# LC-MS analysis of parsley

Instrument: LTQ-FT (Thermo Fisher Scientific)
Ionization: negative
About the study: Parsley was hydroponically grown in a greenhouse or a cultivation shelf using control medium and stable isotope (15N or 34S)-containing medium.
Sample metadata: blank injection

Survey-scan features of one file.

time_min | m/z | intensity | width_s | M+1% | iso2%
62.50 | 242.176 | 3.6e4 | 14 | 10 | -
64.58 | 431.229 | 3.5e3 | 26 | 18 | -
65.26 | 387.287 | 5.3e3 | 18 | 23 | -
68.23 | 285.126 | 7.2e3 | 32 | 14 | -
69.72 | 280.983 | 6.6e3 | 49 | 5 | -
69.95 | 311.083 | 5.2e3 | 21 | 23 | -
70.01 | 325.185 | 8.1e3 | 74 | - | -
70.64 | 325.185 | 1.0e4 | 77 | - | -
72.72 | 431.172 | 7.8e3 | 24 | 20 | -
72.78 | 580.964 | 7.6e3 | 252 | 13 | -
72.83 | 587.307 | 4.3e3 | 22 | 26 | -
72.89 | 252.075 | 8.3e3 | 13 | - | -
72.89 | 644.960 | 3.9e3 | 83 | - | -
73.08 | 253.078 | 6.5e3 | 11 | - | -
73.17 | 844.114 | 7.8e3 | 44 | 60 | -
73.21 | 502.290 | 5.1e3 | 36 | - | -
73.21 | 381.048 | 3.8e3 | 17 | - | -
73.25 | 251.066 | 1.6e4 | 12 | - | -
73.25 | 603.074 | 1.4e4 | 27 | 29 | -
73.25 | 353.011 | 6.4e3 | 22 | - | -
73.25 | 442.016 | 6.0e3 | 36 | - | -
73.25 | 1138.432 | 5.9e3 | 44 | 69 | -
73.25 | 356.467 | 4.7e3 | 36 | - | -
73.25 | 519.591 | 4.2e3 | 31 | - | -
73.28 | 1061.219 | 4.6e4 | 27 | 48 | -
73.28 | 854.142 | 2.3e4 | 27 | 60 | 21
73.28 | 253.076 | 1.2e4 | 15 | - | -
73.28 | 736.697 | 9.8e3 | 32 | - | -
73.28 | 552.524 | 8.5e3 | 31 | - | -
73.28 | 850.031 | 6.6e3 | 32 | - | -
73.28 | 409.282 | 6.3e3 | 34 | - | -
73.28 | 809.146 | 5.5e3 | 22 | - | -
73.28 | 644.078 | 5.4e3 | 29 | - | -
73.28 | 381.057 | 5.3e3 | 15 | - | -
73.28 | 334.865 | 4.4e3 | 32 | - | -
73.28 | 315.731 | 4.3e3 | 15 | - | -
73.32 | 581.588 | 1.8e4 | 17 | - | -
73.32 | 252.072 | 1.5e4 | 29 | - | -
73.32 | 690.631 | 1.2e4 | 27 | - | -
73.32 | 1120.621 | 1.1e4 | 29 | - | -
73.32 | 1381.234 | 1.1e4 | 34 | - | -
73.32 | 959.685 | 1.1e4 | 29 | - | -
73.32 | 1127.652 | 1.1e4 | 29 | - | -
73.32 | 1124.126 | 1.0e4 | 32 | - | -
73.32 | 1122.371 | 9.2e3 | 29 | - | -
73.32 | 850.013 | 8.4e3 | 28 | - | -
73.32 | 442.010 | 7.2e3 | 24 | - | -
73.32 | 648.072 | 6.7e3 | 32 | - | -
73.32 | 482.105 | 6.4e3 | 29 | - | -
73.32 | 251.076 | 5.2e3 | 31 | - | -
73.32 | 481.782 | 4.7e3 | 24 | - | -
73.32 | 749.430 | 4.3e3 | 29 | - | -
73.32 | 960.968 | 3.8e3 | 24 | - | -
73.32 | 222.068 | 3.6e3 | 29 | - | -
73.32 | 516.233 | 3.6e3 | 29 | - | -
73.32 | 223.077 | 3.2e3 | 27 | - | -
73.35 | 843.105 | 1.8e4 | 29 | - | -
73.35 | 581.605 | 1.7e4 | 22 | - | -
73.35 | 964.836 | 1.7e4 | 29 | - | -
73.35 | 650.028 | 1.6e4 | 27 | - | -
73.35 | 962.253 | 1.6e4 | 29 | - | -
73.35 | 517.720 | 1.5e4 | 29 | - | -
73.35 | 750.212 | 1.5e4 | 29 | - | -
73.35 | 519.216 | 1.4e4 | 29 | 35 | -
73.35 | 297.077 | 1.4e4 | 29 | 22 | -
73.35 | 614.746 | 1.4e4 | 29 | - | -
73.35 | 516.976 | 1.3e4 | 29 | - | -
73.35 | 612.651 | 1.3e4 | 29 | - | -
73.35 | 967.433 | 1.3e4 | 29 | - | -
73.35 | 562.077 | 1.2e4 | 29 | - | -
73.35 | 747.093 | 1.2e4 | 29 | - | -
73.35 | 613.916 | 1.2e4 | 34 | - | -
73.35 | 480.444 | 1.2e4 | 22 | - | -
73.35 | 677.029 | 1.1e4 | 29 | - | -
73.35 | 675.757 | 1.1e4 | 29 | - | -
73.35 | 690.654 | 1.1e4 | 19 | - | -
73.35 | 748.649 | 1.0e4 | 29 | - | -
73.35 | 673.226 | 1.0e4 | 29 | - | -
73.35 | 560.325 | 9.7e3 | 29 | - | -
73.35 | 755.227 | 9.5e3 | 22 | - | -
73.35 | 481.137 | 8.3e3 | 29 | - | -
73.35 | 563.840 | 8.3e3 | 31 | - | -
73.35 | 442.023 | 8.1e3 | 22 | - | -
73.35 | 839.168 | 7.5e3 | 29 | - | -
73.35 | 1125.886 | 7.0e3 | 29 | - | -
73.35 | 966.133 | 6.5e3 | 27 | - | -
73.35 | 480.494 | 6.5e3 | 27 | - | -
73.35 | 483.727 | 6.4e3 | 31 | - | -
73.35 | 613.697 | 6.2e3 | 29 | - | -
73.35 | 845.087 | 5.6e3 | 29 | - | -
73.35 | 751.780 | 5.4e3 | 32 | - | -
73.35 | 559.453 | 5.3e3 | 29 | - | -
73.35 | 841.132 | 5.2e3 | 29 | - | -
73.35 | 920.865 | 5.2e3 | 29 | - | -
73.35 | 674.488 | 5.1e3 | 34 | - | -
73.35 | 251.065 | 5.0e3 | 24 | 29 | -
73.35 | 450.509 | 4.9e3 | 29 | - | -
73.35 | 309.171 | 4.9e3 | 19 | - | -
73.35 | 502.297 | 4.9e3 | 27 | - | -
73.35 | 517.348 | 4.7e3 | 17 | - | -
